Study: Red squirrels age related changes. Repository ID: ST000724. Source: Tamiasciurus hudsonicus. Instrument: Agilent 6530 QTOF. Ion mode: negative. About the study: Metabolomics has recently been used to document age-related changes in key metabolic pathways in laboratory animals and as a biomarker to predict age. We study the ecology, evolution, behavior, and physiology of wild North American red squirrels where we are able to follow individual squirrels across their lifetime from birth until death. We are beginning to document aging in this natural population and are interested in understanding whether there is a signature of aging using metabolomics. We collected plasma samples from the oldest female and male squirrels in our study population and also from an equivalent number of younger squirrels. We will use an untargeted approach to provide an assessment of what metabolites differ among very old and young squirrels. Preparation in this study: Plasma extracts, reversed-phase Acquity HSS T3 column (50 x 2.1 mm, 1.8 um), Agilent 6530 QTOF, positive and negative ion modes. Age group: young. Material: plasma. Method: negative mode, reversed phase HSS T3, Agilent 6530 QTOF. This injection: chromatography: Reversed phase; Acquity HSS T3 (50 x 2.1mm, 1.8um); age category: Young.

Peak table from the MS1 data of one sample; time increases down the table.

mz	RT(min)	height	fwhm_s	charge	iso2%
180.899	24.71	1.8e3	5	-	-
533.294	24.71	1.5e3	6	1	-
860.564	24.71	1.3e3	5	-	-
411.242	24.71	1.3e3	7	-	-
873.450	24.71	1.2e3	4	-	-
182.898	24.71	1.2e3	5	-	-
142.928	24.71	1.2e3	4	-	-
145.925	24.72	3.8e3	5	-	-
906.596	24.72	2.8e3	5	1	-
512.282	24.72	2.8e3	6	-	-
221.946	24.72	2.7e3	6	-	-
504.254	24.72	2.7e3	6	1	50
98.940	24.72	2.7e3	6	-	-
136.895	24.72	2.4e3	5	-	-
691.532	24.72	2.1e3	6	1	28
836.575	24.72	2.1e3	5	1	28
868.561	24.72	1.4e3	5	1	-
118.925	24.72	1.4e3	16	-	-
860.421	24.72	1.3e3	4	-	-
576.278	24.72	1.2e3	5	-	-
899.558	24.72	1.2e3	3	-	-
489.292	24.72	1.2e3	6	-	-
908.573	24.73	4.4e3	3	1	-
591.462	24.73	3.5e3	4	1	-
633.474	24.73	3.4e3	3	1	-
128.950	24.73	3.3e3	6	-	-
488.281	24.73	2.5e3	6	-	-
566.249	24.73	2.1e3	6	1	53
552.269	24.73	2.0e3	6	1	-
513.284	24.73	1.6e3	6	-	-
623.447	24.73	1.5e3	3	-	-
207.967	24.73	1.3e3	7	-	-
625.451	24.73	1.2e3	3	-	-
134.891	24.74	4.0e3	8	-	-
738.625	24.74	3.0e3	3	1	-
618.520	24.74	1.6e3	5	-	-
134.865	24.75	2.6e3	14	-	-
851.621	24.75	1.4e3	4	-	-
556.218	24.75	1.2e3	2	-	-
619.527	24.75	1.2e3	2	-	-
846.550	24.75	4.1e3	6	1	18
786.561	24.76	2.2e3	4	-	-
952.546	24.77	1.8e3	4	1	-
946.552	24.77	1.2e3	2	-	-
806.550	24.78	6.7e3	5	1	-
922.578	24.78	3.2e3	8	1	-
874.538	24.78	1.5e3	4	1	-
115.956	24.78	1.2e3	20	-	-
902.521	24.78	1.2e3	4	1	-
163.898	24.79	2.0e3	7	-	-
729.526	24.80	5.9e3	3	1	-
845.565	24.80	1.9e3	8	-	-
171.942	24.80	1.4e3	5	-	-
597.528	24.81	3.8e3	4	1	-
362.945	24.81	1.8e3	6	-	-
710.514	24.81	1.7e3	5	-	-
820.552	24.82	4.1e3	7	-	-
586.498	24.82	1.8e3	4	1	55
965.553	24.82	1.5e3	9	-	-
857.565	24.83	1.4e3	4	-	-
881.579	24.83	1.2e3	4	-	-
173.957	24.84	4.9e3	6	-	-
880.587	24.84	2.6e3	5	-	-
231.932	24.84	2.3e3	8	-	-
801.612	24.85	5.4e3	4	-	-
803.589	24.85	1.4e3	3	-	-
866.591	24.85	1.2e3	6	1	-
862.569	24.86	2.2e3	4	-	-
767.544	24.88	6.3e3	8	-	-
788.580	24.89	5.3e3	5	1	-
744.554	24.90	2.2e3	6	-	-
778.548	24.90	2.0e3	4	1	50
102.943	24.90	1.2e3	3	-	-
148.931	24.90	1.2e3	14	-	-
857.538	24.90	1.7e3	8	-	-
754.537	24.90	1.3e3	4	-	-
515.289	24.91	3.0e3	4	1	34
890.524	24.91	2.8e3	7	1	23
754.543	24.91	1.2e3	11	-	-
435.345	24.92	4.1e3	4	1	-
496.286	24.92	3.4e3	4	-	-
784.512	24.92	1.2e3	5	-	-
824.583	24.93	2.1e3	5	1	40
862.545	24.94	2.9e3	4	-	-
934.534	24.94	1.6e3	8	-	-
864.536	24.94	1.5e3	3	1	-
540.314	24.94	1.4e3	4	-	-
174.955	24.95	4.0e3	35	-	-
940.549	24.95	2.7e3	4	-	-
159.947	24.95	1.9e3	20	-	-
103.937	24.95	1.2e3	17	-	-
134.869	24.95	2.5e3	5	-	-
777.612	24.95	1.9e3	3	-	-
171.945	24.95	1.5e3	20	-	-
231.931	24.96	2.8e3	8	-	-
906.585	24.97	2.5e3	5	1	19
203.972	24.97	1.9e3	7	-	-
362.947	24.99	2.0e3	8	-	-
964.536	24.99	1.6e3	4	1	-
936.552	25.00	1.5e3	5	-	-
858.533	25.00	2.4e3	4	1	27
119.908	25.00	1.7e3	7	-	-
818.575	25.00	1.6e3	7	-	-
163.897	25.01	2.5e3	7	-	-
102.947	25.01	1.4e3	6	-	-
882.597	25.01	1.3e3	4	-	-
242.941	25.01	1.2e3	4	-	-
842.592	25.02	5.6e3	4	1	-
898.580	25.02	5.2e3	2	1	21
789.611	25.02	5.0e3	4	-	-
866.592	25.02	2.1e3	6	1	-
147.927	25.02	2.1e3	18	-	-
672.578	25.02	1.4e3	5	1	-
136.893	25.02	1.2e3	15	-	-
814.595	25.03	5.5e3	4	1	-
649.461	25.03	2.2e3	5	1	46
922.580	25.04	6.8e3	4	1	19
255.233	25.04	1.3e3	10	-	-
712.529	25.05	5.3e3	4	1	16
778.542	25.05	3.9e3	6	1	-
659.491	25.05	7.1e3	4	1	15
754.543	25.05	4.8e3	4	1	-
753.556	25.05	1.2e3	4	-	-
774.545	25.06	6.6e3	4	1	-
780.553	25.06	1.9e3	4	1	21
941.543	25.06	1.6e3	5	1	-
834.538	25.10	2.3e3	4	1	-
738.538	25.10	4.2e3	7	1	-
914.473	25.10	1.6e3	4	1	-
762.543	25.13	4.5e3	5	1	22
816.558	25.15	1.2e3	5	1	-
642.568	25.15	1.2e3	10	1	-
890.475	25.15	1.2e3	4	-	-
613.449	25.16	2.4e3	6	1	-
281.248	25.16	2.1e3	5	1	-
714.541	25.17	3.2e3	5	1	-
825.463	25.18	1.4e3	4	-	-
842.464	25.18	1.3e3	3	1	-
774.545	25.19	7.5e3	5	1	22
750.545	25.19	7.5e3	6	1	17
780.554	25.20	2.2e3	5	1	20
810.527	25.20	3.5e3	5	1	-
916.538	25.20	2.8e3	14	1	26
800.623	25.20	1.6e3	6	1	-
836.579	25.20	1.4e3	5	-	-
794.567	25.21	2.4e3	6	1	19
922.578	25.23	2.4e3	11	1	-
826.588	25.23	1.3e3	6	1	-
792.552	25.24	4.3e3	6	1	-
764.575	25.24	1.7e3	5	1	-
171.942	25.24	1.2e3	5	-	-
966.564	25.25	3.2e3	11	1	23
159.947	25.25	2.0e3	12	-	-
948.589	25.25	1.8e3	4	1	36
870.583	25.25	1.6e3	8	1	58
171.945	25.25	1.5e3	8	-	-
132.939	25.25	2.0e3	7	-	-
888.561	25.26	3.7e3	12	1	41
960.548	25.26	1.4e3	11	-	-
788.578	25.27	1.3e3	6	-	-
173.958	25.29	6.3e3	8	-	-
886.577	25.29	4.6e3	7	-	-
700.529	25.29	3.1e3	5	1	17
218.955	25.29	3.1e3	62	-	-
844.586	25.29	2.2e3	7	-	-
802.583	25.29	2.0e3	7	-	-
102.945	25.29	1.7e3	2	-	-
730.540	25.29	1.6e3	5	1	-
808.564	25.30	3.4e3	6	1	60
954.565	25.30	1.4e3	7	1	-
171.944	25.30	1.5e3	32	-	-
769.554	25.30	1.2e3	6	-	-
231.931	25.31	3.5e3	14	-	-
714.543	25.31	1.9e3	5	1	-
914.556	25.31	1.5e3	7	-	-
904.538	25.31	1.3e3	6	1	-
174.954	25.32	4.3e3	36	-	-
362.945	25.33	3.5e3	12	1	14
804.578	25.33	1.8e3	11	1	-
862.596	25.34	3.6e3	5	1	-
132.942	25.34	2.1e3	5	-	-
348.948	25.34	2.0e3	3	-	-
163.897	25.35	6.8e3	9	-	-
814.596	25.35	2.8e3	5	1	-
153.868	25.35	1.8e3	5	-	-
207.924	25.35	1.3e3	7	-	-
119.908	25.35	5.7e3	8	-	-
794.539	25.35	2.3e3	3	1	-
136.893	25.35	1.9e3	10	-	-
868.608	25.36	3.3e3	5	1	-
165.895	25.36	2.4e3	10	-	-
121.905	25.36	1.8e3	10	-	-
833.517	25.36	1.5e3	14	-	-
131.047	25.36	1.3e3	19	-	-
910.520	25.36	1.2e3	3	-	-
842.536	25.37	3.6e3	5	1	-
986.562	25.38	1.4e3	14	-	-
992.581	25.39	2.9e3	7	1	28
914.569	25.40	2.4e3	22	1	-
780.566	25.40	1.3e3	5	1	53
